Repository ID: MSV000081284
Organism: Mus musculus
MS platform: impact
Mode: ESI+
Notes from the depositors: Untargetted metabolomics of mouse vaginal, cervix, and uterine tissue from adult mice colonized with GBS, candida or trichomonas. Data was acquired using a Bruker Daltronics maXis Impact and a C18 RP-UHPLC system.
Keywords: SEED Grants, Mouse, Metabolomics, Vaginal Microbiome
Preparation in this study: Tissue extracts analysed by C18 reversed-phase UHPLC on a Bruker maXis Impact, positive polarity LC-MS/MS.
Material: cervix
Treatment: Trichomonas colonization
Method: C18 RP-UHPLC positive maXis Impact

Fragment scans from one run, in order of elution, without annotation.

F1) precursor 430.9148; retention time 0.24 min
# Peak m/z	intensity
90.9774	1.00
98.9204	0.06
158.9659	0.75
164.9309	0.18
169.9871	0.29
177.0632	0.07
180.9029	0.05
186.9129	0.38
204.9248	0.24
221.0139	0.05
226.9540	0.47
237.9786	0.04
244.8719	0.16
246.8694	0.33
254.9000	0.22
260.8437	0.12
288.8596	0.07
314.8523	0.04
328.8530	0.06
346.8612	0.07

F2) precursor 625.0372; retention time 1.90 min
# Peak m/z	intensity
475.9947	0.02
477.9902	0.04
540.0065	0.10
558.0167	0.03
622.0295	1.00
623.0325	0.18

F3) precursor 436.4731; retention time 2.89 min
# Peak m/z	intensity
102.0931	0.31
123.1187	0.17
129.1028	0.11
145.0509	0.11
155.0815	0.08
202.1090	1.00
203.1123	0.09
228.1255	0.08
284.1899	0.12
331.2167	0.06
385.2755	0.05
434.7832	0.08

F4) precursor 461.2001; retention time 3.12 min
# Peak m/z	intensity
70.0659	0.02
110.0755	0.03
120.0810	0.02
129.1027	0.02
133.0861	0.03
459.1063	0.02
459.1847	0.26
461.1998	1.00

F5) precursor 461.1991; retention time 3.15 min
# Peak m/z	intensity
86.1005	0.04
129.0979	0.04
145.0509	0.04
459.1865	0.42
461.1980	1.00

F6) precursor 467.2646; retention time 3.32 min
# Peak m/z	intensity
382.2130	0.14
465.1898	0.14
465.2305	1.00
467.2625	0.80

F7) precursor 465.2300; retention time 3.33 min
# Peak m/z	intensity
120.0821	0.08
382.2123	0.15
463.2443	0.07
465.2328	1.00

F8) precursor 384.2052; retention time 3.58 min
# Peak m/z	intensity
89.0580	0.10
123.1200	0.10
133.0858	0.18
177.1145	0.11
313.2098	0.09
331.2176	0.11
359.6880	0.15
381.1994	0.12
381.6953	0.30
384.2068	1.00

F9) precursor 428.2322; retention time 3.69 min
# Peak m/z	intensity
89.0606	0.06
133.0863	0.10
177.1130	0.04
207.0560	0.04
240.1148	0.06
251.0829	0.04
277.0942	0.03
400.8304	0.04
403.2054	0.03
403.7162	0.04
425.2260	0.23
425.7260	0.16
426.2225	0.04
428.2319	1.00

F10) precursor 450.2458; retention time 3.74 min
# Peak m/z	intensity
89.0584	0.03
131.0721	0.02
133.0878	0.09
144.0786	0.03
155.0718	0.03
174.0788	0.03
177.1124	0.04
188.1061	0.03
233.0743	0.02
251.0881	0.02
277.0970	0.03
425.2256	0.04
447.2356	0.26
447.7401	0.14
448.2407	0.07
450.2456	1.00

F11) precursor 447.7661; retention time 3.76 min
# Peak m/z	intensity
89.0592	0.80
110.0719	0.33
133.0873	1.00
144.0793	0.81
155.0745	0.30
196.0807	0.47
233.0736	0.32
240.1135	0.48
251.0820	0.35
262.1283	0.54
277.0974	0.77

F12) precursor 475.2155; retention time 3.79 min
# Peak m/z	intensity
102.0923	0.05
403.2005	0.08
472.2585	1.00
472.7602	0.74
473.2621	0.22
475.2144	0.20
